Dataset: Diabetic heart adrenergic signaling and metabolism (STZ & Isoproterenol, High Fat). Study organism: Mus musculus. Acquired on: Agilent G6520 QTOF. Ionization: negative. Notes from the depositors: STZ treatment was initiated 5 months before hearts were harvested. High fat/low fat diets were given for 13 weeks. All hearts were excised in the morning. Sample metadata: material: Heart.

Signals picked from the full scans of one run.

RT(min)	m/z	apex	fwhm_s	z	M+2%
13.75	174.060	1.0e3	10	-	-
13.75	326.025	8.9e2	11	-	-
13.75	502.263	8.4e2	11	-	-
13.75	530.309	8.2e2	22	-	-
13.77	504.281	9.5e2	18	-	-
13.77	530.319	8.4e2	15	-	-
13.77	691.978	7.4e2	25	-	-
13.78	444.242	1.2e3	32	-	-
13.78	365.228	7.5e2	20	-	-
13.78	146.028	7.3e2	16	-	-
13.78	196.998	7.2e2	20	-	-
13.80	505.282	9.3e2	11	-	-
13.80	331.099	8.3e2	11	-	-
13.80	365.223	7.6e2	7	-	-
13.80	270.904	7.5e2	8	-	-
13.80	418.230	7.5e2	9	-	-
13.80	138.941	6.9e2	83	-	-
13.82	120.039	8.8e2	78	-	-
13.82	202.056	6.8e2	46	-	-
13.83	274.884	8.7e2	27	-	-
13.83	402.142	8.7e2	24	-	-
13.85	463.277	1.6e3	52	-	-
13.85	161.845	1.1e3	10	-	-
13.85	263.007	1.1e3	37	-	-
13.85	271.100	7.8e2	10	-	-
13.85	304.170	7.1e2	12	-	-
13.87	458.227	1.0e3	8	-	-
13.87	199.808	8.4e2	23	-	-
13.88	209.936	1.2e3	48	-	-
13.88	636.359	7.6e2	35	-	-
13.88	156.948	7.4e2	5	-	-
13.88	421.229	7.0e2	29	-	-
13.90	442.141	9.9e2	33	-	-
13.90	529.288	9.5e2	13	-	-
13.92	582.367	7.7e2	70	-	-
13.92	326.027	7.7e2	8	-	-
13.93	172.832	1.1e3	32	-	-
13.93	312.903	9.5e2	8	-	-
13.95	272.888	1.6e3	18	-	-
13.95	432.270	9.1e2	13	-	-
13.97	195.034	1.0e3	74	-	-
13.97	341.031	8.1e2	11	-	-
13.98	462.277	1.2e3	58	-	-
13.98	172.833	8.6e2	17	-	-
13.98	290.908	8.2e2	60	-	-
13.98	446.244	8.0e2	10	-	-
13.98	519.283	7.2e2	20	-	-
14.00	176.901	9.3e2	14	-	-
14.02	519.110	1.1e3	26	1	-
14.02	504.289	9.7e2	20	-	-
14.02	257.926	8.2e2	24	-	-
14.02	477.283	8.0e2	29	-	-
14.03	435.283	1.4e3	55	-	-
14.05	513.296	1.2e3	84	-	-
14.05	275.107	1.2e3	34	-	-
14.05	276.050	1.1e3	12	-	-
14.05	312.908	1.0e3	39	-	-
14.05	450.308	7.5e2	10	-	-
14.06	268.903	1.4e3	98	-	-
14.06	235.926	6.8e2	13	-	-
14.08	310.904	1.4e3	68	-	-
14.08	416.270	1.3e3	102	-	-
14.08	530.314	8.4e2	13	-	-
14.08	275.058	7.4e2	12	-	-
14.10	138.942	8.1e2	15	-	-
14.10	502.264	8.0e2	11	-	-
14.10	317.099	7.8e2	17	-	-
14.10	446.249	7.7e2	9	-	-
14.10	643.355	7.2e2	49	-	-
14.10	285.096	6.9e2	30	-	-
14.11	505.276	1.0e3	27	-	-
14.11	331.101	7.3e2	8	-	-
14.11	217.103	7.0e2	44	-	-
14.13	155.949	8.6e2	52	-	-
14.15	671.339	8.7e2	117	-	-
14.15	271.101	6.9e2	25	-	-
14.16	405.157	1.2e3	13	-	-
14.16	637.346	1.1e3	57	1	-
14.16	346.087	8.3e2	6	-	-
14.18	531.296	7.1e2	33	-	-
14.20	416.268	1.3e3	11	-	-
14.20	459.308	1.3e3	40	-	-
14.20	778.020	9.8e2	12	-	-
14.20	448.008	7.7e2	8	-	-
14.23	736.036	1.3e3	11	1	54
14.23	283.263	8.9e2	6	-	-
14.23	584.018	8.7e2	12	-	-
14.23	644.029	7.6e2	9	-	-
14.23	635.970	7.0e2	12	-	-
14.25	195.907	1.3e3	34	-	-
14.25	364.241	8.0e2	13	-	-
14.26	426.023	1.5e3	12	-	-
14.26	724.073	9.1e2	11	-	-
14.26	278.150	7.5e2	9	-	-
14.28	706.066	1.4e3	11	-	-
14.28	195.910	8.7e2	14	-	-
14.30	276.053	9.5e2	11	-	-
14.30	448.275	9.1e2	7	-	-
14.31	491.270	1.1e3	27	-	-
14.31	938.997	8.2e2	65	-	-
14.31	391.261	7.1e2	12	-	-
14.33	310.907	9.2e2	11	-	-
14.33	253.020	8.1e2	10	-	-
14.33	304.171	7.8e2	50	-	-
14.35	176.899	1.0e3	49	-	-
14.35	331.103	8.5e2	17	-	-
14.35	138.943	7.3e2	9	-	-
14.36	488.283	1.6e3	69	-	-
14.36	174.061	1.3e3	74	-	-
14.36	257.929	9.0e2	4	-	-
14.36	442.137	8.9e2	13	-	-
14.36	450.312	8.7e2	9	-	-
14.36	530.311	8.4e2	12	-	-
14.36	527.272	6.9e2	12	-	-
14.38	423.275	1.0e3	35	-	-
14.40	446.245	9.6e2	10	-	-
14.40	316.064	7.8e2	38	-	-
14.40	643.363	6.8e2	75	-	-
14.41	235.923	8.0e2	26	-	-
14.43	312.907	9.9e2	13	-	-
14.43	270.903	8.5e2	12	-	-
14.43	177.041	7.9e2	25	-	-
14.45	297.825	1.2e3	57	-	-
14.45	476.333	9.7e2	9	-	-
14.45	448.267	9.1e2	16	-	-
14.45	504.297	7.5e2	24	-	-
14.46	505.282	1.0e3	5	-	-
14.46	491.275	9.6e2	12	-	-
14.46	486.256	8.7e2	24	-	-
14.46	304.063	7.8e2	24	-	-
14.46	727.356	7.4e2	17	-	-
14.48	132.870	1.1e3	73	-	-
14.48	283.267	1.1e3	49	-	-
14.48	513.299	1.1e3	14	-	-
14.48	490.293	9.0e2	8	-	-
14.48	691.975	8.9e2	57	-	-
14.48	519.283	8.7e2	20	-	-
14.48	285.098	8.0e2	14	-	-
14.48	406.248	7.5e2	16	-	-
14.50	210.998	9.7e2	8	-	-
14.50	530.318	9.4e2	10	-	-
14.50	404.232	9.2e2	68	-	-
14.50	290.909	9.2e2	21	-	-
14.50	619.340	8.3e2	13	-	-
14.50	421.229	7.3e2	59	-	-
14.51	138.942	8.4e2	25	-	-
14.55	233.045	1.2e3	9	-	-
14.55	141.017	1.1e3	34	-	-
14.55	450.302	1.0e3	16	-	-
14.56	473.281	1.6e3	98	-	-
14.56	416.272	1.4e3	169	-	-
14.56	475.302	1.2e3	10	-	-
14.56	365.227	8.2e2	16	-	-
14.56	291.103	7.8e2	8	-	-
14.56	346.093	7.6e2	17	-	-
14.58	673.364	1.1e3	35	-	-
14.58	607.379	1.0e3	148	-	-
14.58	448.274	9.9e2	9	-	-
14.58	419.212	9.3e2	19	-	-
14.58	389.131	8.7e2	15	-	-
14.58	275.106	7.6e2	4	-	-
14.60	442.135	8.1e2	36	-	-
14.60	419.278	8.0e2	15	-	-
14.61	276.053	1.1e3	16	-	-
14.61	519.113	1.1e3	72	-	-
14.61	329.097	1.0e3	17	-	-
14.61	364.237	9.1e2	16	-	-
14.61	219.847	8.1e2	32	-	-
14.61	565.313	7.5e2	22	-	-
14.61	177.036	7.3e2	16	-	-
14.61	259.981	6.9e2	26	-	-
14.63	272.886	1.6e3	104	-	-
14.63	513.295	1.3e3	71	-	-
14.63	476.331	1.2e3	4	-	-
14.63	529.292	1.1e3	38	-	-
14.63	312.909	1.1e3	11	-	-
14.63	491.265	1.1e3	7	-	-
14.63	248.973	8.9e2	26	-	-
14.63	532.312	8.3e2	30	-	-
14.65	443.135	1.0e3	66	-	-
14.65	299.823	7.6e2	26	-	-
14.66	195.909	1.0e3	18	-	-
14.66	663.107	8.4e2	11	-	-
14.66	196.996	8.2e2	32	-	-
14.68	543.301	7.0e2	11	-	-
14.69	326.028	9.9e2	65	-	-
14.69	504.288	9.5e2	8	-	-
14.71	462.272	1.3e3	14	-	-
14.71	406.252	8.8e2	11	-	-
14.71	529.287	8.2e2	16	-	-
14.73	329.092	8.5e2	6	-	-
14.74	637.352	1.0e3	18	-	-
14.76	408.282	1.6e3	58	-	-
14.76	116.931	1.2e3	4	-	-
14.76	405.160	1.1e3	24	-	-
14.76	418.238	1.0e3	21	-	-
14.76	132.874	6.9e2	10	-	-
14.76	474.268	6.9e2	8	-	-
14.78	116.963	1.4e3	42	-	-
14.78	289.911	1.1e3	36	-	-
14.78	317.097	8.8e2	47	-	-
14.78	365.227	8.5e2	23	-	-
14.78	120.038	7.4e2	11	-	-
14.79	177.040	7.9e2	23	-	-
14.81	472.253	1.1e3	66	-	-
14.81	530.312	1.0e3	9	-	-
14.81	93.037	8.3e2	16	-	-
14.83	257.822	8.5e2	30	-	-
14.83	442.140	7.4e2	13	-	-
14.83	291.103	7.4e2	14	-	-
14.84	531.295	9.8e2	11	-	-
14.84	156.948	8.8e2	66	-	-
14.84	389.126	8.6e2	50	-	-
14.84	619.349	8.0e2	22	-	-
14.84	431.279	7.7e2	20	-	-
14.86	253.018	1.1e3	11	-	-
14.86	312.909	1.1e3	39	-	-
14.86	389.132	7.0e2	10	-	-
14.89	582.369	9.5e2	86	-	-
14.89	445.262	8.1e2	17	-	-
14.93	432.266	9.5e2	33	-	-
14.94	116.930	7.5e2	9	-	-
14.94	607.372	7.1e2	7	-	-
14.96	248.977	8.5e2	27	-	-
14.96	255.824	8.2e2	17	-	-
14.96	409.280	7.7e2	31	-	-
14.96	639.330	7.0e2	18	-	-
14.96	1122.018	7.0e2	89	-	-
14.98	448.273	1.2e3	26	-	-
14.98	490.296	1.0e3	22	-	-
14.98	477.274	9.6e2	19	-	-
14.98	235.924	8.7e2	57	-	-
14.98	253.012	7.9e2	14	-	-
14.98	502.266	7.6e2	31	-	-
14.99	618.349	7.5e2	32	-	-
14.99	519.275	7.2e2	25	-	-
15.01	418.234	9.6e2	6	-	-
15.01	195.910	8.8e2	17	-	-
15.01	259.979	8.1e2	16	-	-
15.01	532.311	7.4e2	6	-	-
15.03	136.893	1.2e3	17	-	-
15.03	116.963	1.1e3	11	-	-
15.03	540.051	1.1e3	21	-	-
15.04	159.847	1.3e3	55	-	-
15.04	499.284	8.4e2	45	-	-
15.04	375.186	7.1e2	13	-	-
15.06	388.136	1.3e3	23	-	-
15.06	517.281	1.1e3	77	-	-
15.06	347.213	9.4e2	85	-	-
15.06	257.928	7.8e2	19	-	-
15.06	675.366	7.1e2	44	-	-
15.08	162.840	9.4e2	24	-	-
15.08	486.260	7.7e2	61	-	-
15.09	673.365	1.3e3	36	-	-
15.09	290.907	1.1e3	35	-	-
15.09	450.306	9.8e2	30	-	-
15.11	250.983	1.5e3	119	-	-
15.11	405.161	9.7e2	9	-	-
15.13	272.887	1.5e3	21	-	-
15.13	405.168	9.8e2	17	-	-
15.13	290.910	9.1e2	28	-	-
15.13	321.196	8.9e2	36	-	-
15.13	406.249	7.8e2	41	-	-
15.14	491.269	1.3e3	47	-	-
15.14	490.289	1.0e3	6	-	-
15.14	471.265	6.9e2	24	-	-
15.16	174.060	1.2e3	49	-	-
15.16	289.070	8.7e2	16	-	-
15.16	195.033	7.7e2	94	-	-
15.18	365.226	9.8e2	15	-	-
15.18	188.940	7.8e2	32	-	-
15.18	402.145	6.8e2	23	-	-
15.19	347.212	1.0e3	35	-	-
15.19	208.072	8.1e2	76	-	-
15.19	419.213	7.0e2	19	-	-
15.21	473.281	1.4e3	11	-	-
15.21	505.282	1.1e3	22	-	-
15.21	275.106	1.0e3	42	-	-
15.21	361.191	8.8e2	40	-	-
15.21	531.303	8.2e2	22	-	-
15.23	347.091	1.6e3	7	-	-
15.23	530.318	1.2e3	48	-	-
15.23	432.270	1.0e3	26	-	-
15.23	255.822	8.2e2	12	-	-
15.24	486.252	9.4e2	19	-	-
15.24	346.094	7.4e2	15	-	-
15.26	249.041	1.4e3	31	-	-
15.26	138.942	1.1e3	75	-	-
15.26	197.810	1.0e3	71	-	-
15.26	259.983	9.6e2	20	-	-
15.26	176.904	7.0e2	8	-	-
15.28	450.308	1.1e3	25	-	-
15.29	405.161	1.0e3	6	-	-
15.29	448.273	9.8e2	21	-	-
15.29	288.068	7.7e2	29	-	-
15.29	390.133	7.4e2	28	-	-
15.29	403.004	7.1e2	9	-	-
15.31	116.961	1.2e3	5	-	-
15.31	257.930	1.0e3	8	-	-
15.32	211.080	1.4e3	139	-	-
15.32	329.095	9.7e2	24	-	-
15.32	365.232	8.6e2	25	-	-
15.32	419.281	8.1e2	7	-	-
15.32	326.023	7.9e2	9	-	-
15.32	465.259	7.6e2	20	-	-
15.32	431.278	7.3e2	43	-	-
15.34	476.334	1.3e3	12	-	-
15.34	691.978	8.9e2	81	-	-
15.34	418.239	8.3e2	20	-	-
15.36	635.358	1.5e3	248	-	-
15.37	297.826	1.0e3	19	-	-
15.37	253.019	8.4e2	8	-	-
15.37	120.039	6.9e2	60	-	-
15.39	473.286	1.4e3	10	-	-
15.39	233.045	1.1e3	11	-	-
15.39	263.012	9.7e2	8	-	-
15.39	146.030	9.3e2	19	-	-
15.39	176.897	9.2e2	15	-	-
15.39	257.820	8.3e2	40	-	-
15.39	499.283	7.8e2	32	-	-
15.39	177.036	6.9e2	13	-	-
15.39	527.273	6.9e2	10	-	-
15.39	195.812	6.8e2	144	-	-
15.41	192.071	7.9e2	39	-	-
15.42	347.091	1.5e3	26	-	-
15.42	257.927	9.1e2	12	-	-
15.44	828.991	9.8e2	204	-	-
15.44	299.822	7.4e2	22	-	-
15.46	341.033	1.1e3	94	-	-
15.46	326.030	1.0e3	9	-	-
15.46	293.893	1.0e3	63	-	-
15.46	532.312	8.7e2	29	-	-
15.46	168.837	7.3e2	45	-	-
15.47	459.307	1.3e3	97	-	-
15.47	248.974	9.1e2	36	-	-
15.47	311.906	7.6e2	59	-	-
15.49	136.892	1.2e3	31	-	-
15.49	673.357	1.1e3	9	1	60
15.49	211.082	8.8e2	9	-	-
15.49	516.298	7.5e2	21	-	-
15.49	141.017	7.4e2	30	-	-
15.49	256.962	7.1e2	17	-	-
15.51	116.931	9.6e2	7	-	-
15.51	727.360	7.2e2	35	-	-
15.52	253.014	9.2e2	16	-	-
15.52	248.047	7.1e2	55	-	-
15.52	195.909	6.8e2	19	-	-
15.54	517.283	1.1e3	26	-	-
15.54	980.281	8.5e2	13	-	-
15.54	527.287	7.3e2	18	-	-
15.54	639.327	7.1e2	35	-	-
15.56	603.963	1.0e3	89	-	-
15.56	472.254	1.0e3	107	-	-
15.56	474.275	9.1e2	11	-	-
15.56	318.151	7.8e2	19	-	-
15.56	464.279	7.8e2	21	-	-
15.56	255.826	7.3e2	24	-	-
15.57	116.961	1.2e3	9	-	-
15.57	637.351	9.7e2	45	-	-
15.57	257.930	9.2e2	6	-	-
15.57	196.997	8.0e2	32	-	-
15.57	531.297	7.4e2	25	-	-
15.59	361.190	7.6e2	14	-	-
15.61	490.293	1.2e3	26	-	-
15.61	161.843	1.2e3	148	-	-
15.61	477.271	1.2e3	21	-	-
15.61	471.268	9.5e2	17	-	-
15.61	446.244	8.8e2	20	-	-
15.61	289.064	8.7e2	13	-	-
15.62	156.945	9.1e2	11	-	-
15.62	219.848	7.5e2	39	-	-
15.66	176.898	9.3e2	17	-	-
15.67	418.241	7.4e2	19	-	-
15.69	116.956	1.2e3	6	-	-
15.69	283.266	8.7e2	100	-	-
15.71	276.054	9.5e2	7	-	-
15.71	365.226	9.5e2	13	-	-
15.71	329.091	9.0e2	6	-	-
15.71	579.331	7.6e2	15	-	-
15.72	347.094	1.4e3	21	-	-
15.72	278.155	1.1e3	127	-	-
15.72	448.274	1.0e3	30	-	-
15.72	519.113	9.5e2	28	1	-
15.72	405.162	9.2e2	30	-	-
15.74	418.232	1.0e3	16	-	-
15.74	582.370	8.5e2	33	-	-
15.74	195.907	8.3e2	29	-	-
15.76	517.280	1.4e3	24	-	-
15.76	530.318	1.1e3	24	-	-
15.76	141.020	7.3e2	11	-	-
15.76	464.284	7.2e2	10	-	-
15.76	346.884	6.8e2	14	-	-
15.77	504.293	1.2e3	36	-	-
15.77	404.232	9.9e2	43	-	-
15.77	248.972	7.8e2	16	-	-
15.77	162.841	7.2e2	22	-	-
15.77	519.269	7.0e2	11	-	-
15.79	938.005	1.4e3	465	-	-
15.79	196.993	7.2e2	12	-	-
15.81	531.299	8.3e2	13	-	-
